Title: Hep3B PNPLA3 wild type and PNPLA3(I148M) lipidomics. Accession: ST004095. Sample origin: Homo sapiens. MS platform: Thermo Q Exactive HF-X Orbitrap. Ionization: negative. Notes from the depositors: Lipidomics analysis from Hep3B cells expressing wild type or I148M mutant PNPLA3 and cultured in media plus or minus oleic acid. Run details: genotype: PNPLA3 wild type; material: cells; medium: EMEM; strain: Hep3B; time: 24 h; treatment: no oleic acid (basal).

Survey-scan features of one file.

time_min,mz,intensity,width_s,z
16.85,950.6916,2.0e5,5,1
16.85,896.6369,4.6e4,16,-
16.85,640.5801,4.4e4,4,-
16.86,514.8933,6.8e4,42,-
16.86,836.6975,4.2e4,5,-
16.88,752.6418,6.5e4,5,-
16.88,314.1122,5.9e4,54,-
16.88,267.0099,4.3e4,17,-
16.88,559.4400,4.1e4,11,-
16.89,678.6039,7.9e4,5,-
16.89,850.6343,4.5e4,13,-
16.91,718.6364,2.9e5,6,1
16.91,786.6254,2.3e5,6,1
16.91,1057.7486,1.4e5,10,1
16.91,741.6524,9.9e4,7,1
16.91,936.6713,4.6e4,11,-
16.92,1083.7631,1.6e5,11,1
16.92,809.6389,9.7e4,6,1
16.92,728.6424,5.4e4,9,-
16.92,720.5903,4.5e4,10,-
16.92,777.5488,4.1e4,18,-
16.92,297.0591,4.0e4,18,-
16.92,852.6481,4.0e4,6,-
16.95,212.9105,2.4e5,47,-
16.95,248.9725,1.7e5,27,-
16.95,300.0965,1.2e5,48,-
16.95,824.6194,8.9e4,12,-
16.95,782.6115,5.7e4,34,-
16.95,348.9541,5.0e4,36,-
16.95,796.6311,4.4e4,7,-
16.97,826.6340,3.9e5,8,1
16.97,843.5929,1.5e5,32,-
16.97,520.9101,1.1e5,29,-
16.98,748.6083,3.3e5,6,1
16.98,680.6203,2.5e5,6,1
16.98,1194.8100,1.5e5,8,1
16.98,697.6127,4.7e4,6,-
16.98,894.6209,4.4e4,13,-
17.00,706.6361,2.1e5,6,1
17.00,774.6232,2.0e5,6,1
17.00,248.9725,1.4e5,13,-
17.00,244.9005,7.6e4,46,-
17.00,873.7040,6.5e4,7,-
17.03,1097.8608,4.0e4,27,-
17.05,368.9614,7.0e4,21,-
17.05,942.6203,5.6e4,5,-
17.05,367.9067,4.3e4,18,-
17.05,840.6219,4.3e4,22,-
17.05,248.8871,4.0e4,18,-
17.06,228.9055,3.8e5,49,-
17.06,294.9510,1.1e5,28,-
17.06,942.7247,1.0e5,4,-
17.06,811.5815,9.7e4,9,-
17.06,265.1478,6.2e4,9,-
17.06,213.9105,4.8e4,16,-
17.06,588.8980,4.5e4,25,-
17.08,992.6632,3.4e5,5,1
17.08,970.6670,2.1e5,4,1
17.08,1060.6496,1.1e5,5,1
17.08,983.7321,1.0e5,6,1
17.08,685.5063,7.2e4,34,-
17.08,940.6492,6.4e4,4,1
17.08,312.1720,5.8e4,59,-
17.08,742.6310,5.4e4,16,1
17.08,486.0029,4.6e4,27,-
17.09,1096.8571,1.2e5,9,-
17.09,214.3652,1.1e5,5,-
17.09,452.9229,8.7e4,31,-
17.09,986.6469,8.2e4,4,1
17.09,825.6861,7.3e4,6,-
17.09,236.1052,7.1e4,6,-
17.09,920.6762,6.4e4,18,1
17.09,302.8310,4.6e4,10,-
17.09,288.1399,4.5e4,35,-
17.09,329.2334,4.1e4,33,-
17.09,849.4297,4.0e4,4,-
17.11,766.6180,2.5e5,5,1
17.11,232.9864,1.9e5,49,-
17.11,698.6310,1.8e5,5,1
17.11,953.6944,1.5e5,16,1
17.11,1411.9048,1.3e5,6,1
17.11,771.6392,1.3e5,6,1
17.11,778.6103,1.1e5,5,1
17.11,1009.7482,9.9e4,13,1
17.11,657.4749,9.6e4,40,-
17.11,692.9572,6.1e4,5,-
17.11,687.3389,4.0e4,5,-
17.12,778.6551,9.0e4,4,-
17.12,224.8800,8.4e4,39,-
17.12,736.5852,6.7e4,7,-
17.12,274.9769,6.1e4,27,-
17.14,1021.6820,6.0e4,15,-
17.14,229.9056,4.7e4,22,-
17.15,242.9945,5.1e4,38,-
17.15,367.9067,4.1e4,38,-
17.17,847.6901,1.9e5,10,1
17.17,1224.8202,6.1e4,5,1
17.17,861.5948,4.6e4,7,-
17.21,697.6107,5.6e4,4,-
17.23,781.6077,9.1e4,21,-
17.23,696.6069,6.2e4,5,-
17.24,736.6109,3.4e5,5,1
17.24,888.6705,3.3e5,22,1
17.24,872.6386,8.3e4,21,-
17.24,723.6264,7.4e4,5,1
17.24,383.3532,4.2e4,35,-
17.26,914.6864,2.5e5,17,1
17.26,820.6451,1.1e5,15,1
17.26,877.6891,4.8e4,20,-
17.26,359.0709,4.8e4,76,-
17.26,686.5084,4.0e4,22,-
17.27,747.6165,1.9e5,75,-
17.27,918.6173,1.9e5,6,1
17.27,769.5702,1.2e5,90,1
17.27,710.6496,9.4e4,12,-
17.27,897.6801,9.2e4,18,-
17.27,524.5131,8.8e4,89,-
17.27,1199.6280,8.5e4,18,1
17.27,867.0800,7.7e4,11,-
17.27,852.3954,7.3e4,13,-
17.27,945.7282,7.2e4,15,-
17.27,269.1314,4.1e4,5,-
17.29,1674.3827,1.6e5,10,1
17.29,1057.6367,1.4e5,14,1
17.29,973.6702,1.2e5,12,-
17.29,1132.6446,8.8e4,18,-
17.29,481.3323,8.4e4,20,-
17.29,778.6379,7.8e4,13,-
17.29,1065.6598,6.6e4,11,-
17.29,985.6373,6.4e4,14,-
17.29,757.6474,5.8e4,14,-
17.29,214.9226,5.3e4,17,-
17.29,1194.6143,5.0e4,14,-
17.29,356.1440,4.7e4,4,-
17.29,569.5142,4.5e4,9,-
17.29,1053.6260,4.4e4,15,-
17.29,1810.3569,4.1e4,10,1
17.30,1063.6542,2.9e5,16,-
17.30,890.6690,1.2e5,17,1
17.30,870.7036,1.2e5,5,-
17.30,943.6526,1.1e5,15,1
17.30,695.6382,9.7e4,5,-
17.30,473.2827,9.7e4,16,1
17.30,795.6348,8.1e4,12,-
17.30,1041.6589,8.1e4,14,1
17.30,1267.6157,5.5e4,19,1
17.30,658.4779,5.3e4,16,-
17.30,294.1793,5.0e4,11,-
17.30,873.6411,4.7e4,20,-
17.30,812.5852,4.3e4,27,-
17.30,285.9086,4.3e4,35,-
17.30,302.8321,4.2e4,5,-
17.30,1262.6019,4.2e4,6,-
17.32,214.3643,9.5e4,17,-
17.32,762.6272,8.7e4,4,-
17.32,917.6502,8.3e4,15,-
17.32,582.5310,5.8e4,16,-
17.32,567.5364,5.8e4,71,-
17.32,531.4084,5.4e4,18,-
17.32,946.7328,5.2e4,14,-
17.33,989.6499,2.3e5,14,1
17.33,876.6429,2.3e5,6,1
17.33,523.5096,2.1e5,163,-
17.33,849.6617,1.9e5,14,-
17.33,896.6763,1.7e5,19,-
17.33,1125.8482,8.8e4,5,1
17.33,1011.6410,8.4e4,14,1
17.33,974.6743,8.3e4,14,-
17.33,1742.3696,7.3e4,11,1
17.33,1193.6100,7.0e4,14,-
17.33,1079.6286,6.2e4,16,-
17.33,964.7015,6.1e4,14,-
17.33,1109.6469,4.9e4,18,-
17.33,744.5979,4.5e4,33,-
17.33,462.3230,4.3e4,9,-
17.35,509.4939,3.3e5,121,-
17.35,991.9019,2.1e5,6,1
17.35,1059.8888,1.7e5,8,1
17.35,1064.6586,1.6e5,18,-
17.35,1131.6410,1.6e5,18,-
17.35,1029.8708,1.2e5,13,-
17.35,1125.6231,1.1e5,14,1
17.35,1001.8421,9.6e4,6,1
17.35,911.7060,8.7e4,10,1
17.35,221.1543,5.2e4,15,-
17.35,979.6937,5.2e4,12,-
17.35,727.6004,5.0e4,23,-
17.35,277.1446,4.3e4,11,-
17.37,868.6060,6.0e4,10,-
17.38,712.6466,2.4e5,5,1
17.38,780.6345,2.4e5,5,1
17.38,329.2335,4.5e4,5,-
17.38,1133.6475,4.5e4,14,-
17.38,1080.6339,4.2e4,14,-
17.38,530.3097,4.0e4,22,-
17.38,650.5167,4.0e4,27,-
17.39,1208.8255,3.7e5,5,1
17.39,858.7066,1.3e5,4,-
17.39,876.6843,8.1e4,16,-
17.39,1276.8121,6.1e4,6,-
17.41,664.6251,2.3e5,5,1
17.41,732.6136,9.1e4,4,1
17.41,215.1286,4.2e4,36,-
17.42,794.5970,1.2e5,8,-
17.42,1261.5969,6.1e4,15,-
17.42,766.6581,4.6e4,5,-
17.42,621.6195,4.4e4,43,-
17.42,850.6688,4.1e4,10,-
17.44,634.6144,2.5e5,7,1
17.44,826.6336,2.4e5,8,1
17.44,697.6099,2.3e5,7,1
17.44,462.3230,4.8e4,4,-
17.44,777.5487,4.2e4,19,-
17.46,668.6202,1.6e5,5,1
17.46,710.6270,1.5e5,4,1
17.46,778.6150,1.1e5,4,1
17.46,862.6546,9.2e4,19,-
17.46,736.6120,7.9e4,4,-
17.46,741.5686,5.0e4,23,-
17.47,510.4974,1.1e5,93,-
17.47,795.5972,8.6e4,7,-
17.48,1378.1093,1.4e5,7,1
17.50,1290.1523,6.6e4,6,1
17.51,662.6101,1.0e5,4,-
17.53,863.6585,5.8e4,25,-
17.53,764.6049,4.9e4,8,-
17.54,867.6686,8.3e4,29,-
17.54,720.5906,4.2e4,34,-
17.56,870.7043,3.5e5,8,1
17.57,938.6886,1.1e5,16,1
17.59,678.6410,3.8e5,5,1
17.60,866.6649,1.3e5,32,-
17.60,1046.7727,6.5e4,7,1
17.62,248.9450,4.0e4,10,-
17.64,774.6226,3.2e5,6,1
17.64,696.6106,4.3e4,9,-
17.65,852.6493,2.1e5,7,1
17.65,814.6347,7.8e4,8,1
17.65,763.6017,6.6e4,17,-
17.66,784.6229,1.0e5,8,1
17.68,737.6414,1.5e5,6,1
17.68,834.6288,1.2e5,6,1
17.68,712.6226,1.1e5,6,-
17.70,710.6225,1.9e5,6,-
17.70,711.6262,1.5e5,6,-
17.70,900.7160,9.6e4,6,1
17.70,674.6456,7.7e4,6,-
17.71,1085.7798,9.6e4,9,1
17.71,642.5966,4.6e4,5,-
17.71,385.9387,4.0e4,22,-
17.73,720.6139,3.2e5,6,1
17.73,669.6161,4.4e4,4,-
17.73,766.6023,4.1e4,5,-
17.76,985.7486,1.5e5,8,1
17.77,682.6365,2.3e5,6,1
17.77,750.6242,1.7e5,7,1
17.77,864.6504,5.9e4,6,1
17.79,1011.7642,3.1e5,9,1
17.81,786.6389,8.2e4,9,1
17.82,1037.7795,2.0e5,9,1
17.82,1367.9028,6.1e4,13,-
17.82,738.5828,4.0e4,19,-
17.85,230.9314,8.4e4,89,-
17.85,720.5889,4.5e4,6,-
17.87,446.9058,9.7e4,51,-
17.87,202.9392,9.0e4,102,-
17.87,582.8809,7.7e4,10,-
17.87,203.9406,6.3e4,25,-
17.87,362.8753,4.6e4,8,-
17.89,854.6641,7.4e4,9,1
17.89,852.6500,7.0e4,9,-
17.89,1417.9195,5.2e4,6,-
17.89,400.9093,5.2e4,30,-
17.89,372.9018,4.0e4,8,-
17.90,747.6324,2.1e5,4,1
17.90,780.6730,2.1e5,5,1
17.90,1345.2743,2.0e5,4,1
17.90,1334.2423,1.5e5,4,1
17.90,1344.2705,1.5e5,4,-
17.90,204.9399,1.3e5,106,-
17.90,689.3343,1.0e5,5,-
17.90,699.9987,1.0e5,4,-
17.90,302.8305,7.1e4,5,-
17.90,793.5518,6.3e4,5,-
17.90,556.8809,5.8e4,8,-
17.90,1368.9053,5.7e4,11,-
17.90,239.1286,5.0e4,9,-
17.90,728.5583,4.9e4,6,-
17.90,768.7960,4.9e4,4,-
17.90,1017.8378,4.8e4,16,-
17.90,440.8887,4.3e4,7,-
17.90,249.0318,4.1e4,13,-
17.90,568.5397,4.0e4,8,-
17.91,214.3644,1.7e5,8,-
17.91,941.6959,8.8e4,17,-
17.91,838.7144,8.6e4,4,1
17.91,514.8930,7.8e4,13,-
17.91,206.9421,6.9e4,34,-
17.91,588.8978,6.4e4,38,-
17.91,713.5379,6.4e4,91,-
17.91,792.6184,6.3e4,5,-
17.91,730.5555,5.5e4,4,-
17.91,1007.8975,4.9e4,11,-
17.93,952.7078,2.2e5,5,1
17.93,1393.9172,2.0e5,7,1
17.94,452.9228,1.1e5,66,-
17.94,234.9292,1.0e5,142,-
17.94,750.6245,5.3e4,4,-
17.96,520.9101,2.1e5,47,-
17.96,682.6376,7.1e4,5,-
17.96,781.6079,6.9e4,21,-
17.96,242.9943,5.5e4,5,-
17.99,1080.8619,5.6e4,27,-
18.00,790.6549,4.4e4,5,-
18.00,722.6668,4.3e4,5,-
18.02,719.5865,9.6e4,115,-
18.04,1317.8867,5.2e4,11,1
18.05,1443.9312,6.1e4,13,1
18.05,348.9541,5.2e4,22,-
18.08,896.6355,5.9e4,6,1
18.10,720.6518,3.0e5,5,1
18.10,788.6392,2.3e5,5,1
18.10,843.5928,1.8e5,89,-
18.10,1365.8839,4.2e4,12,1
18.10,845.5989,4.0e4,21,-
18.11,1343.9017,3.7e5,9,1
18.11,776.6394,2.3e5,6,-
18.11,734.6678,5.4e4,5,-
18.11,1039.9025,5.2e4,6,1
18.13,708.6520,3.5e5,6,-
18.13,698.6237,5.2e4,6,-
18.14,368.9616,9.4e4,67,-
18.16,1469.9448,5.9e4,15,1
18.17,762.6007,1.9e5,99,-
18.17,248.9725,1.6e5,60,-
18.17,666.6414,1.4e5,5,1
18.17,734.6289,5.1e4,6,-
18.19,764.6397,2.5e5,6,1
18.19,684.4561,9.6e4,8,2
18.19,878.6651,7.7e4,6,1
18.19,686.6229,4.1e4,6,1
18.21,1459.8861,6.8e4,7,1
18.22,1391.8987,2.1e5,9,1
18.22,1420.9355,1.8e5,13,-
18.24,385.9389,4.7e4,24,-
18.24,816.6499,4.6e4,9,-
18.27,248.9724,1.6e5,8,-
18.30,697.4635,1.2e5,8,2
18.30,811.5819,6.8e4,66,-
18.32,1417.9151,3.5e5,9,1
18.32,1446.9515,2.4e5,12,-
18.32,1485.9028,1.1e5,9,1
18.32,1467.9297,5.5e4,11,1
18.33,698.6232,1.0e5,4,1
18.33,1553.8891,6.4e4,7,1
18.33,822.6307,5.4e4,5,-
18.33,823.6279,5.1e4,9,-
18.33,662.6461,4.9e4,6,-
18.35,942.7175,5.8e4,18,1
18.36,248.9723,1.6e5,6,-
18.36,1357.9173,9.3e4,9,1
18.38,696.6518,2.7e5,4,1
18.38,764.6393,1.2e5,4,-
18.39,742.6324,5.6e4,72,-
18.39,955.7106,5.6e4,21,-
18.42,1443.9304,3.4e5,8,1
18.42,1511.9177,1.1e5,7,1
18.42,1647.8921,4.2e4,8,1
18.43,1472.9664,1.3e5,17,-
18.43,1013.7798,1.1e5,8,1
18.43,706.6726,7.7e4,5,1
18.43,1579.9040,5.5e4,10,1
18.43,650.5161,4.0e4,65,-
18.45,1039.7955,1.6e5,7,1
18.45,710.4714,1.0e5,9,2
18.45,214.3607,5.6e4,13,-
18.47,741.5691,5.1e4,59,1
18.47,1405.9145,4.9e4,8,-
18.47,212.9645,4.2e4,8,-
18.48,1383.9330,2.4e5,8,1
18.48,956.7137,4.7e4,16,-
18.48,794.7251,4.2e4,4,-
18.50,818.7255,4.8e4,6,-
18.51,748.6823,5.9e4,6,1
18.51,844.7407,4.0e4,4,-
18.53,537.5253,2.7e5,120,1
18.53,551.5410,2.2e5,100,-
18.53,820.7405,1.1e5,5,1
18.53,713.6199,8.4e4,102,-
18.53,723.4792,5.1e4,9,2
18.53,249.0337,4.7e4,19,-
18.54,1469.9465,1.6e5,9,1
18.54,1537.9326,6.0e4,9,1
18.54,248.9450,5.6e4,45,-
18.54,757.6464,5.3e4,9,-
18.55,848.6748,6.0e4,20,-
18.55,248.8894,4.4e4,25,-
18.57,1409.9503,3.4e5,9,1
18.57,1345.9172,2.1e5,11,1
18.57,1431.9298,6.0e4,6,1
